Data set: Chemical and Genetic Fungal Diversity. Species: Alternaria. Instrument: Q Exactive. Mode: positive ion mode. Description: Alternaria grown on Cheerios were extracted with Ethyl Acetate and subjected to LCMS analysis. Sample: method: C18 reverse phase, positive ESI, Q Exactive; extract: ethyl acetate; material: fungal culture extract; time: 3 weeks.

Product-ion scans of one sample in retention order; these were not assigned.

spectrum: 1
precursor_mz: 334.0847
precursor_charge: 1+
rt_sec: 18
peaks:
- [293.0580, 100]
- [288.0526, 87]
- [270.0421, 84]
- [311.0685, 22]
- [158.9737, 12]
- [294.0617, 9]
- [252.0309, 7]
- [334.0836, 7]
- [271.0448, 7]
- [289.0551, 7]
- [176.9843, 5]
- [139.0727, 5]
- [257.0800, 4]
- [255.0166, 3]

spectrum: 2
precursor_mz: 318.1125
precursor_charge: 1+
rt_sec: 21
peaks:
- [272.0805, 100]
- [290.0910, 25]
- [254.0694, 11]
- [273.0843, 6]
- [277.0320, 6]
- [295.0965, 5]
- [174.9693, 4]
- [193.0013, 4]
- [174.9910, 4]
- [229.0743, 3]
- [217.1260, 3]
- [236.0582, 3]
- [216.1225, 3]
- [291.0939, 2]

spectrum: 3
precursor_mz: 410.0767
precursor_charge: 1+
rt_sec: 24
peaks:
- [212.9717, 100]
- [230.9823, 92]
- [226.9509, 72]
- [287.0450, 23]
- [266.9824, 17]
- [369.0502, 10]
- [341.0552, 9]
- [270.0427, 7]
- [284.9925, 7]
- [294.9763, 7]
- [292.0661, 7]
- [213.9741, 6]
- [323.0450, 6]
- [288.0515, 6]

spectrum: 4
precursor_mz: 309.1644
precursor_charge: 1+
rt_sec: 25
peaks:
- [136.0618, 100]
- [139.0726, 77]
- [151.0726, 50]
- [212.9716, 48]
- [230.9823, 48]
- [226.9509, 36]
- [286.0864, 19]
- [127.0726, 18]
- [183.0988, 16]
- [171.0986, 13]
- [268.1034, 12]
- [287.0451, 11]
- [245.0470, 11]
- [265.1073, 10]

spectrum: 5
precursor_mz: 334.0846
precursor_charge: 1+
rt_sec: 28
peaks:
- [288.0527, 100]
- [293.0580, 94]
- [270.0422, 90]
- [311.0687, 22]
- [158.9738, 13]
- [252.0309, 9]
- [294.0620, 8]
- [289.0555, 8]
- [271.0449, 7]
- [176.9844, 7]
- [334.0842, 5]
- [224.0370, 3]
- [292.0664, 2]

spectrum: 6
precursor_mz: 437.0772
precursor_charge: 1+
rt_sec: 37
peaks:
- [240.9662, 100]
- [149.0231, 37]
- [226.9509, 33]
- [212.9709, 26]
- [347.0815, 26]
- [270.0420, 24]
- [288.0524, 23]
- [230.9822, 18]
- [123.0441, 15]
- [258.9780, 14]
- [336.0540, 12]
- [420.0739, 9]
- [214.9870, 8]
- [353.1174, 5]

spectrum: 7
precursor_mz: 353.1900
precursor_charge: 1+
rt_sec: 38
peaks:
- [139.0727, 100]
- [151.0726, 82]
- [183.0988, 32]
- [171.0988, 17]
- [95.0855, 5]
- [317.0804, 4]
- [195.0992, 4]
- [153.0887, 3]

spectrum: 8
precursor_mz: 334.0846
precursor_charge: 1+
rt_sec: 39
peaks:
- [288.0527, 100]
- [293.0580, 94]
- [270.0422, 93]
- [311.0686, 22]
- [158.9738, 14]
- [252.0308, 9]
- [294.0620, 9]
- [176.9845, 8]
- [289.0562, 7]
- [271.0453, 7]
- [334.0842, 6]
- [224.0368, 2]
- [312.0719, 2]
- [292.0664, 2]

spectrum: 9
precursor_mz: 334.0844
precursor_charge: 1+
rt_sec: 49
peaks:
- [288.0527, 100]
- [293.0581, 96]
- [270.0422, 90]
- [311.0687, 22]
- [158.9739, 12]
- [294.0620, 8]
- [289.0556, 7]
- [252.0310, 7]
- [334.0843, 6]
- [176.9845, 6]
- [271.0456, 6]
- [155.0704, 4]
- [192.0544, 3]
- [260.0806, 3]

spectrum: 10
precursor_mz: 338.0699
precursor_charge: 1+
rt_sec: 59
peaks:
- [273.0192, 100]
- [285.0190, 74]
- [240.9666, 68]
- [303.0294, 27]
- [226.9510, 23]
- [212.9717, 17]
- [258.9772, 14]
- [184.1695, 12]
- [158.0600, 9]
- [176.0705, 8]
- [230.9825, 7]
- [274.0227, 7]
- [255.0091, 7]
- [219.0317, 6]

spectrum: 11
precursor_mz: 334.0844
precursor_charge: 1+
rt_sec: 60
peaks:
- [293.0579, 100]
- [288.0526, 99]
- [270.0421, 91]
- [311.0685, 23]
- [158.9738, 11]
- [294.0617, 9]
- [252.0306, 9]
- [289.0559, 8]
- [271.0452, 7]
- [176.9843, 6]
- [334.0842, 6]
- [312.0717, 2]
- [224.0365, 2]

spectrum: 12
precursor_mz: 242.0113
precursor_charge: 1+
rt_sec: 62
peaks:
- [150.9688, 100]
- [132.9582, 51]
- [218.9949, 36]
- [198.0077, 12]
- [200.1177, 8]
- [163.0865, 8]
- [199.0062, 8]
- [242.0108, 7]
- [74.9309, 7]
- [155.9741, 6]
- [173.9846, 6]
- [189.0024, 5]
- [237.0057, 5]
- [176.9845, 5]

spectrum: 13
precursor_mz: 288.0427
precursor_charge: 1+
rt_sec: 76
peaks:
- [224.0003, 100]
- [247.0163, 30]
- [242.0108, 23]
- [113.0596, 9]
- [196.0056, 6]
- [225.0032, 6]
- [177.9949, 6]
- [205.9890, 4]
- [248.0192, 2]

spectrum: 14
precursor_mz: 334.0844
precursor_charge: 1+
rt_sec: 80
peaks:
- [293.0580, 100]
- [288.0527, 87]
- [270.0421, 78]
- [311.0686, 22]
- [158.9738, 11]
- [252.0309, 8]
- [294.0621, 8]
- [334.0845, 6]
- [289.0555, 6]
- [271.0452, 5]
- [176.9844, 5]
- [224.0364, 2]
- [199.0966, 2]
- [257.0811, 2]

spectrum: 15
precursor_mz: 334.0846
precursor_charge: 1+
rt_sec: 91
peaks:
- [293.0581, 100]
- [288.0528, 90]
- [270.0422, 80]
- [311.0687, 24]
- [299.0346, 13]
- [287.0345, 11]
- [158.9738, 11]
- [294.0619, 10]
- [252.0309, 7]
- [289.0562, 7]
- [271.0455, 7]
- [334.0843, 6]
- [176.9845, 5]
- [257.0243, 3]

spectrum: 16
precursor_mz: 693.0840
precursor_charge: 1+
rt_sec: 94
peaks:
- [357.0374, 100]
- [359.0346, 90]
- [358.0403, 17]
- [360.0384, 4]
- [132.0992, 3]
- [383.2339, 3]
- [305.8911, 3]
- [262.2816, 3]

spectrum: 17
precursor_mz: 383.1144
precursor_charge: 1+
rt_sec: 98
peaks:
- [301.0315, 100]
- [289.0316, 81]
- [302.0354, 27]
- [319.0411, 22]
- [303.0289, 18]
- [290.0349, 17]
- [291.0287, 16]
- [259.0205, 14]
- [337.0504, 13]
- [272.0805, 9]
- [198.1122, 8]
- [320.0457, 7]
- [130.0654, 7]
- [247.0218, 6]

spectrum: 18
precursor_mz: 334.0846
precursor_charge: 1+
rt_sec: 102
peaks:
- [293.0580, 100]
- [288.0526, 89]
- [270.0421, 83]
- [299.0344, 23]
- [311.0685, 23]
- [287.0344, 22]
- [158.9737, 11]
- [294.0616, 9]
- [252.0310, 8]
- [257.0240, 7]
- [334.0844, 7]
- [271.0453, 7]
- [289.0556, 6]
- [176.9844, 5]

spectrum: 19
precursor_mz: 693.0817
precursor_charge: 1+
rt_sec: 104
peaks:
- [357.0375, 100]
- [359.0349, 98]
- [358.0405, 14]
- [360.0387, 4]
- [305.3098, 3]
- [503.9553, 3]
- [644.8749, 3]
- [78.0305, 3]

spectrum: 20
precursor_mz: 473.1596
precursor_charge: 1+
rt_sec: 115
peaks:
- [272.0805, 100]
- [290.0908, 30]
- [254.0695, 17]
- [432.1320, 15]
- [273.0843, 7]
- [236.0589, 6]
- [295.0965, 5]
- [433.1632, 5]
- [253.0384, 5]
- [121.0283, 4]
- [450.1426, 2]
- [229.0745, 2]
- [56.9651, 2]
- [211.0639, 2]

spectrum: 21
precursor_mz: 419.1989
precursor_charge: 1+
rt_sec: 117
peaks:
- [205.0809, 100]
- [249.1066, 87]
- [237.1067, 22]
- [121.0283, 13]
- [71.0857, 8]
- [161.0551, 5]
- [363.1109, 5]
- [149.0232, 4]
- [134.0964, 4]
- [304.0619, 4]
- [243.1466, 3]
- [166.8301, 3]
- [119.1514, 3]
- [133.0473, 3]

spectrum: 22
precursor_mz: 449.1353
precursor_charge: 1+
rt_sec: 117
peaks:
- [449.1360, 100]
- [392.0662, 60]
- [121.0284, 48]
- [431.1266, 29]
- [393.0693, 20]
- [288.0511, 17]
- [122.0316, 16]
- [272.0807, 16]
- [270.0423, 16]
- [336.0518, 15]
- [229.0741, 15]
- [336.0069, 13]
- [389.1162, 12]
- [180.1017, 9]

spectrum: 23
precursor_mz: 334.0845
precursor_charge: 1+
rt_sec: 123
peaks:
- [293.0581, 100]
- [288.0527, 80]
- [270.0422, 73]
- [311.0686, 22]
- [158.9738, 10]
- [294.0616, 9]
- [252.0307, 7]
- [334.0847, 7]
- [271.0452, 5]
- [289.0558, 5]
- [176.9843, 5]
- [121.0283, 4]

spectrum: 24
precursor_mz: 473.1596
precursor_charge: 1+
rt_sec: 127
peaks:
- [272.0806, 100]
- [290.0908, 28]
- [432.1311, 17]
- [254.0693, 15]
- [229.0752, 5]
- [273.0840, 5]
- [121.0283, 4]
- [236.0590, 4]
- [433.1668, 4]
- [284.0800, 2]
- [253.0393, 2]

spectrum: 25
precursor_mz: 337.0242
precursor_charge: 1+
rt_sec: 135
peaks:
- [121.0284, 100]
- [55.9347, 12]
- [240.9667, 12]
- [97.0648, 8]
- [122.0316, 6]
- [238.9635, 5]
- [226.9507, 4]
- [79.0543, 4]
- [90.9477, 4]
- [272.0806, 4]
- [183.9817, 4]
- [121.0646, 3]
- [229.9596, 3]
- [212.9708, 3]

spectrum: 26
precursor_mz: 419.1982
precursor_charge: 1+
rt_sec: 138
peaks:
- [249.1069, 100]
- [205.0807, 31]
- [419.2011, 12]
- [237.1069, 9]
- [161.0543, 8]
- [250.1100, 6]
- [193.0802, 4]

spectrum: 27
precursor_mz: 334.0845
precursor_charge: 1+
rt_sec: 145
peaks:
- [293.0580, 100]
- [288.0526, 92]
- [270.0421, 88]
- [311.0685, 27]
- [158.9738, 13]
- [252.0306, 9]
- [334.0844, 9]
- [294.0623, 8]
- [289.0562, 7]
- [176.9843, 6]
- [271.0457, 6]
- [312.0718, 3]
- [224.0363, 2]
- [257.0802, 2]

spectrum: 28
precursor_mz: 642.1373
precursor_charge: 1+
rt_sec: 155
peaks:
- [446.0653, 100]
- [269.0104, 77]
- [447.0694, 38]
- [268.0025, 37]
- [286.0131, 33]
- [387.0516, 23]
- [287.0202, 22]
- [134.0726, 21]
- [207.9815, 17]
- [225.9921, 13]
- [263.9713, 13]
- [386.0439, 12]
- [403.0456, 7]
- [235.9760, 7]

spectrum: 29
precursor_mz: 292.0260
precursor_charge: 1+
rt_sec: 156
peaks:
- [269.0104, 100]
- [287.0209, 31]
- [257.0806, 20]
- [292.0266, 12]
- [168.9944, 8]
- [270.0134, 7]
- [275.0910, 7]
- [130.0650, 6]
- [142.9789, 5]
- [70.9579, 5]
- [229.0855, 4]
- [250.9991, 4]
- [139.0727, 4]
- [160.9894, 3]

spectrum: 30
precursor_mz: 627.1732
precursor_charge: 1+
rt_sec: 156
peaks:
- [253.0381, 100]
- [271.0487, 65]
- [431.1006, 62]
- [235.0268, 8]
- [432.0997, 6]
- [276.0539, 6]
- [254.0415, 5]
- [272.0524, 3]

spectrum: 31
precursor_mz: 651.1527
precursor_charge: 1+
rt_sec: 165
peaks:
- [455.0810, 100]
- [277.0184, 67]
- [295.0289, 53]
- [233.0284, 16]
- [456.0818, 14]
- [437.0698, 11]
- [251.0392, 8]
- [454.0838, 7]
- [135.0804, 6]
- [278.0201, 5]
- [294.0335, 5]
- [259.0070, 5]
- [276.0226, 5]
- [296.0309, 5]

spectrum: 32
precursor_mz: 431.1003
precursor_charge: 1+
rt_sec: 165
peaks:
- [253.0381, 100]
- [271.0487, 64]
- [431.1007, 41]
- [235.0269, 9]
- [227.0589, 8]
- [254.0415, 7]
- [276.0539, 7]
- [209.0483, 5]
- [272.0522, 5]
- [201.0433, 4]
- [183.0328, 2]

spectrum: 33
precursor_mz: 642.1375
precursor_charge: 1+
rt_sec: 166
peaks:
- [446.0654, 100]
- [269.0105, 92]
- [268.0027, 41]
- [286.0131, 36]
- [387.0510, 31]
- [447.0678, 28]
- [134.0725, 25]
- [287.0202, 24]
- [402.0755, 23]
- [207.9818, 20]
- [225.9923, 17]
- [263.9714, 15]
- [55.9347, 14]
- [374.0840, 13]

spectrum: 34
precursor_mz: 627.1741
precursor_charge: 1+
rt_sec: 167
peaks:
- [253.0382, 100]
- [431.1008, 67]
- [271.0489, 67]
- [235.0271, 8]
- [227.0592, 8]
- [276.0543, 7]
- [254.0415, 6]
- [269.0106, 5]
- [432.1040, 5]
- [272.0519, 4]
- [446.0654, 4]
- [432.1311, 4]
- [272.0803, 3]
- [294.0630, 3]

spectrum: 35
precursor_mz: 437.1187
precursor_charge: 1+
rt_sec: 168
peaks:
- [241.0446, 100]
- [259.0556, 93]
- [437.1187, 29]
- [301.0659, 11]
- [277.0664, 10]
- [215.0658, 9]
- [242.0482, 8]
- [260.0590, 7]
- [197.0808, 7]
- [231.0607, 5]
- [137.0596, 5]
- [253.0384, 4]
- [319.0769, 4]
- [282.0703, 4]

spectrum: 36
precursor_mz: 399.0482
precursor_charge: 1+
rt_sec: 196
peaks:
- [399.0480, 100]
- [339.0269, 43]
- [183.1015, 6]
- [340.0304, 4]
- [165.0909, 2]
- [123.0440, 2]
- [299.0999, 2]
- [263.0580, 1]
- [303.0288, 1]

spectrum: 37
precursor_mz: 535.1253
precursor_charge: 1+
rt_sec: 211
peaks:
- [307.0252, 100]
- [306.0178, 60]
- [289.0160, 47]
- [473.1241, 41]
- [333.0046, 40]
- [351.0136, 32]
- [333.0418, 27]
- [472.1161, 26]
- [324.0285, 24]
- [151.0730, 23]
- [377.0323, 22]
- [139.0730, 15]
- [330.0412, 15]
- [350.0087, 14]

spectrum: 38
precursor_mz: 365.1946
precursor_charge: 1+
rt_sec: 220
peaks:
- [183.1011, 100]
- [153.0882, 96]
- [123.0439, 28]
- [139.0726, 10]
- [365.1925, 8]
- [151.0726, 7]
- [165.0907, 7]
- [184.1058, 5]
- [259.1661, 4]
- [303.1563, 4]
- [95.0490, 3]
- [333.1660, 3]
- [154.0929, 2]
- [301.0363, 2]

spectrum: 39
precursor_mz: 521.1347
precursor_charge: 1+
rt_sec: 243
peaks:
- [240.9665, 100]
- [226.9508, 23]
- [258.9772, 16]
- [212.9716, 15]
- [281.9931, 12]
- [230.9821, 8]
- [476.1358, 6]
- [241.9691, 6]
- [196.9764, 5]
- [315.0394, 5]
- [235.9879, 4]
- [214.9881, 3]
- [254.9823, 2]
- [123.0441, 2]

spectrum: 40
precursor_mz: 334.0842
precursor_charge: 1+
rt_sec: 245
peaks:
- [293.0581, 100]
- [288.0526, 70]
- [270.0422, 68]
- [311.0686, 23]
- [334.0851, 23]
- [168.1019, 10]
- [294.0613, 9]
- [158.9740, 8]
- [252.0308, 8]
- [241.0857, 6]
- [176.9846, 5]
- [271.0445, 5]
- [299.0918, 4]
- [123.0442, 4]

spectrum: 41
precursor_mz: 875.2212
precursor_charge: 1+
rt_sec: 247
peaks:
- [449.1056, 100]
- [204.0755, 75]
- [146.0337, 21]
- [269.0273, 18]
- [203.0677, 16]
- [450.1088, 13]
- [268.0197, 11]
- [205.0789, 5]
- [175.0365, 4]
- [161.0572, 3]
- [187.0730, 3]
- [392.0660, 2]
- [236.0652, 2]

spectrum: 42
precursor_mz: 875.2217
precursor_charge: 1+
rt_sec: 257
peaks:
- [449.1056, 100]
- [204.0755, 80]
- [146.0337, 22]
- [203.0678, 21]
- [269.0273, 20]
- [450.1087, 13]
- [268.0197, 12]
- [392.0659, 6]
- [205.0791, 4]
- [448.1290, 4]
- [175.0364, 4]
- [161.0572, 3]
- [187.0729, 2]
- [245.1021, 2]

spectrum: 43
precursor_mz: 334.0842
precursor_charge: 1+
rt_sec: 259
peaks:
- [293.0580, 100]
- [288.0526, 78]
- [270.0421, 69]
- [334.0844, 25]
- [311.0686, 24]
- [294.0610, 10]
- [158.9737, 9]
- [252.0310, 7]
- [125.0596, 7]
- [137.0597, 6]
- [289.0563, 6]
- [168.1019, 5]
- [176.9844, 4]
- [271.0449, 4]

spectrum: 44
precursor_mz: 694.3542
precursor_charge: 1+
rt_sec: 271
peaks:
- [330.1307, 100]
- [387.2136, 93]
- [247.1667, 44]
- [388.2172, 12]
- [331.1339, 11]
- [248.1703, 4]

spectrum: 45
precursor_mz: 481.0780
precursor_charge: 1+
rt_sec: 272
peaks:
- [204.0755, 100]
- [481.0777, 72]
- [269.0275, 42]
- [146.0337, 35]
- [203.0678, 33]
- [300.9992, 11]
- [299.9918, 11]
- [235.0398, 10]
- [175.0364, 8]
- [161.0573, 6]
- [187.0730, 5]
- [205.0791, 5]
- [176.9980, 5]
- [310.0540, 3]

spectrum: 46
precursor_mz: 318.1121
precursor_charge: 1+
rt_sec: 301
peaks:
- [272.0804, 100]
- [290.0909, 27]
- [295.0963, 25]
- [287.0184, 13]
- [254.0691, 12]
- [123.0440, 7]
- [273.0836, 6]
- [277.0861, 6]
- [236.0578, 4]
- [193.0860, 3]
- [305.0277, 3]
- [167.1065, 3]
- [313.1074, 3]
- [318.1133, 3]

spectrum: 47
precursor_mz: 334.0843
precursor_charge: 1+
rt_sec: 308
peaks:
- [293.0579, 100]
- [288.0525, 69]
- [270.0421, 64]
- [334.0834, 38]
- [311.0684, 24]
- [167.1065, 21]
- [294.0607, 9]
- [158.9738, 9]
- [195.1014, 8]
- [252.0309, 6]
- [289.0551, 5]
- [123.0438, 5]
- [176.9846, 5]
- [271.0456, 4]

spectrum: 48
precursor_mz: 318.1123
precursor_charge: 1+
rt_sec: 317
peaks:
- [195.1015, 100]
- [272.0804, 60]
- [290.0909, 17]
- [295.0962, 16]
- [254.0694, 7]
- [287.0185, 4]
- [277.0862, 4]
- [273.0834, 3]
- [318.1125, 2]
- [125.0596, 2]
- [162.0549, 2]
- [60.0446, 2]
- [236.0573, 2]

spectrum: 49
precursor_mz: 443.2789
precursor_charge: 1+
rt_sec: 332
peaks:
- [283.1690, 100]
- [407.2572, 98]
- [443.2763, 77]
- [425.2669, 71]
- [265.1585, 39]
- [85.0647, 36]
- [113.0596, 33]
- [311.2002, 26]
- [367.2259, 25]
- [217.1585, 22]
- [81.0698, 22]
- [389.2465, 19]
- [173.0959, 18]
- [408.2604, 17]

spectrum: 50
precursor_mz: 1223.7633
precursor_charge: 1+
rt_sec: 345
peaks:
- [616.3663, 100]
- [630.3815, 58]
- [617.3693, 15]
- [631.3846, 10]
- [360.2251, 3]
- [588.3723, 2]

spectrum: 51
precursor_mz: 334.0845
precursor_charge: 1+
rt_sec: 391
peaks:
- [293.0579, 100]
- [288.0526, 77]
- [270.0420, 70]
- [334.0842, 44]
- [311.0687, 26]
- [158.9738, 12]
- [154.0499, 8]
- [294.0615, 8]
- [252.0303, 8]
- [257.0805, 7]
- [188.0553, 6]
- [164.1515, 5]
- [176.9843, 5]
- [289.0553, 5]

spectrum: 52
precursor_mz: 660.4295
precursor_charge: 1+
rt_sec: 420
peaks:
- [660.4297, 100]
- [561.3616, 45]
- [490.3249, 23]
- [184.0733, 14]
- [377.2409, 8]
- [562.3649, 7]
- [444.3192, 5]
- [491.3278, 3]
- [515.3562, 3]
- [331.2352, 3]
- [89.0596, 2]
- [324.1889, 2]
- [86.0964, 2]
- [71.0856, 1]

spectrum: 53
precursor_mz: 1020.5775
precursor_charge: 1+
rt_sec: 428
peaks:
- [599.3548, 100]
- [444.2115, 99]
- [400.1852, 41]
- [600.3582, 17]
- [445.2147, 12]
- [401.1887, 4]

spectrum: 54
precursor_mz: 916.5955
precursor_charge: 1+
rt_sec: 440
peaks:
- [412.1789, 100]
- [872.5689, 83]
- [394.1681, 41]
- [481.3346, 34]
- [435.1949, 29]
- [916.5969, 29]
- [873.5723, 29]
- [413.1821, 13]
- [499.3459, 12]
- [430.1897, 9]
- [482.3376, 6]
- [395.1710, 5]
- [517.3560, 5]
- [436.1980, 5]

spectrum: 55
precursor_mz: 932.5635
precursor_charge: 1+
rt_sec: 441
peaks:
- [497.3075, 100]
- [515.3179, 30]
- [410.1410, 26]
- [498.3111, 22]
- [454.1677, 17]
- [533.3284, 16]
- [932.5694, 13]
- [193.0672, 12]
- [475.2651, 11]
- [408.1244, 10]
- [345.1870, 9]
- [409.1417, 9]
- [479.2967, 8]
- [501.3893, 7]

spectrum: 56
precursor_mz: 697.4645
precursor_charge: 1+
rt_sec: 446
peaks:
- [697.4634, 100]
- [237.0732, 41]
- [483.3804, 38]
- [484.3839, 7]
- [193.0836, 5]
- [306.2789, 5]
- [238.0769, 2]
- [210.1488, 2]
- [100.1121, 1]
- [70.0782, 1]
- [228.1596, 1]
- [168.1017, 1]

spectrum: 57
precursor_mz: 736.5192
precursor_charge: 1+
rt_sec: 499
peaks:
- [309.2785, 100]
- [184.0733, 31]
- [310.2819, 12]
- [89.0596, 7]
- [185.0768, 5]
- [99.0440, 4]
- [133.0859, 4]
- [87.0440, 4]
- [111.0440, 4]
- [86.0963, 3]
- [69.0699, 3]
- [155.0701, 3]
- [69.0336, 2]
- [83.0855, 2]

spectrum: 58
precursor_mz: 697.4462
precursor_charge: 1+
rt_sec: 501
peaks:
- [697.4481, 100]
- [210.1487, 24]
- [100.1120, 21]
- [224.1644, 11]
- [228.1593, 11]
- [200.1645, 6]
- [242.1749, 5]
- [211.1522, 4]
- [342.2270, 3]
- [214.1800, 2]
- [225.1675, 2]
- [328.2114, 2]
- [306.2790, 2]
- [229.1626, 2]

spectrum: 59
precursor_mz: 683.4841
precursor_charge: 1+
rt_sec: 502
peaks:
- [683.4839, 100]
- [483.3802, 37]
- [210.1487, 26]
- [100.1120, 13]
- [228.1592, 12]
- [484.3838, 7]
- [200.1644, 6]
- [211.1521, 6]
- [499.3749, 4]
- [328.2116, 3]
- [229.1628, 2]
- [194.1277, 2]
- [501.3921, 2]
- [101.1153, 1]

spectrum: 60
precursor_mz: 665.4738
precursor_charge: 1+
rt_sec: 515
peaks:
- [665.4747, 100]
- [483.3802, 22]
- [205.0834, 6]
- [203.0677, 6]
- [484.3838, 4]
- [188.0807, 2]
- [358.2101, 1]
- [496.2686, 1]
- [204.0742, 1]
- [451.1170, 1]

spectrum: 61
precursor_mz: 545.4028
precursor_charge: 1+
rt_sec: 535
peaks:
- [177.0883, 100]
- [207.0988, 52]
- [283.1512, 13]
- [253.1407, 12]
- [329.1929, 7]
- [185.0808, 5]
- [133.1012, 5]
- [223.0964, 4]
- [437.3229, 4]
- [221.0806, 4]
- [178.0927, 3]
- [279.1595, 3]
- [193.1197, 3]
- [267.0860, 2]

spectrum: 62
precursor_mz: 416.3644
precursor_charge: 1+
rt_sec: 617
peaks:
- [151.0753, 100]
- [416.3646, 65]
- [191.1067, 28]
- [150.0675, 27]
- [152.0827, 11]
- [164.0832, 5]
- [177.0909, 4]
- [200.0917, 2]
- [122.0725, 2]
- [205.1223, 2]
- [192.1104, 2]

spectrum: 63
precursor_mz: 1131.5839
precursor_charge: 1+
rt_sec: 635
peaks:
- [912.4931, 100]
- [1131.5812, 81]
- [484.2144, 80]
- [412.1567, 79]
- [502.2248, 54]
- [841.4429, 54]
- [525.2411, 41]
- [465.1313, 31]
- [769.3853, 29]
- [913.4952, 27]
- [430.1671, 24]
- [501.2179, 24]
- [697.3142, 23]
- [869.4745, 22]

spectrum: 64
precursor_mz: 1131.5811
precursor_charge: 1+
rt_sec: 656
peaks:
- [912.4932, 100]
- [484.2140, 94]
- [412.1565, 86]
- [502.2246, 54]
- [841.4426, 48]
- [1131.5815, 47]
- [525.2409, 39]
- [913.4960, 30]
- [465.1312, 27]
- [769.3851, 26]
- [501.2169, 25]
- [430.1676, 23]
- [697.3133, 22]
- [410.1407, 22]

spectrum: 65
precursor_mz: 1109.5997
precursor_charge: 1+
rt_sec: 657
peaks:
- [609.2594, 100]
- [680.3099, 77]
- [465.1314, 76]
- [501.2169, 61]
- [412.1564, 61]
- [894.4813, 46]
- [912.4926, 44]
- [484.2137, 36]
- [637.2917, 34]
- [483.2064, 30]
- [430.1677, 28]
- [502.2235, 25]
- [525.2402, 18]
- [440.1881, 18]

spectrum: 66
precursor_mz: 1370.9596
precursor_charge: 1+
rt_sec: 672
peaks:
- [495.2654, 100]
- [663.4524, 72]
- [551.3284, 58]
- [607.3903, 47]
- [439.2026, 42]
- [664.4559, 34]
- [496.2686, 31]
- [552.3315, 22]
- [608.3939, 20]
- [383.1402, 13]
- [440.2058, 11]
- [708.5094, 9]
- [665.4592, 7]
- [497.2722, 4]

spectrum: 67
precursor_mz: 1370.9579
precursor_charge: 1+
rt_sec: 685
peaks:
- [495.2655, 100]
- [551.3283, 48]
- [663.4523, 46]
- [439.2027, 43]
- [607.3902, 35]
- [496.2688, 21]
- [664.4557, 12]
- [383.1404, 12]
- [552.3314, 12]
- [608.3939, 9]
- [440.2074, 8]
- [708.5104, 6]
- [327.0774, 3]
- [384.1425, 2]

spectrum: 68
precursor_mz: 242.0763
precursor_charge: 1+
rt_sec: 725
peaks:
- [106.9505, 100]
- [242.0767, 49]
- [200.1176, 36]
- [158.9636, 12]
- [184.8885, 10]
- [200.2366, 9]
- [199.1157, 8]
- [178.9596, 7]
- [201.9756, 7]
- [174.9379, 7]
- [168.0569, 6]
- [90.9765, 6]
- [200.8624, 4]
- [71.0855, 3]

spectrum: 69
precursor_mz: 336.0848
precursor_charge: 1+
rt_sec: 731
peaks:
- [229.9593, 100]
- [313.0691, 40]
- [336.0852, 36]
- [238.9958, 28]
- [295.0584, 24]
- [233.9904, 12]
- [257.0067, 9]
- [211.0009, 9]
- [187.9853, 8]
- [290.0537, 8]
- [314.0706, 7]
- [294.0607, 7]
- [280.0228, 7]
- [215.9802, 5]

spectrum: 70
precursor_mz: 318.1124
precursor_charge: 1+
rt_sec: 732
peaks:
- [272.0804, 100]
- [295.0962, 36]
- [290.0910, 27]
- [254.0691, 13]
- [318.1134, 10]
- [277.0859, 8]
- [273.0838, 6]
- [253.0381, 5]
- [236.0578, 4]
- [272.8545, 3]
- [313.1068, 3]
- [271.0486, 3]
- [229.0744, 3]
- [296.1000, 3]

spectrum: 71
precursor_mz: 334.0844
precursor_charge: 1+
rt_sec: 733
peaks:
- [293.0580, 100]
- [288.0527, 78]
- [270.0421, 74]
- [334.0845, 40]
- [311.0686, 23]
- [158.9738, 11]
- [294.0610, 10]
- [252.0308, 8]
- [289.0556, 7]
- [287.0556, 7]
- [271.0451, 7]
- [176.9843, 6]
- [292.0616, 3]
- [269.0453, 3]

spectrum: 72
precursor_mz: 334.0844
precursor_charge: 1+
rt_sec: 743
peaks:
- [293.0580, 100]
- [270.0421, 75]
- [288.0527, 75]
- [311.0685, 25]
- [334.0845, 14]
- [158.9738, 10]
- [294.0612, 10]
- [252.0306, 7]
- [289.0557, 6]
- [271.0450, 6]
- [176.9844, 4]
- [312.0716, 2]

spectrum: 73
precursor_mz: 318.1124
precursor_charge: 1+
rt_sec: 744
peaks:
- [272.0804, 100]
- [272.8546, 62]
- [254.8439, 27]
- [290.0910, 27]
- [244.8596, 24]
- [295.0961, 24]
- [295.8680, 15]
- [276.8966, 15]
- [253.8802, 14]
- [254.0691, 12]
- [277.8595, 8]
- [273.0846, 7]
- [215.9010, 6]
- [197.8905, 5]
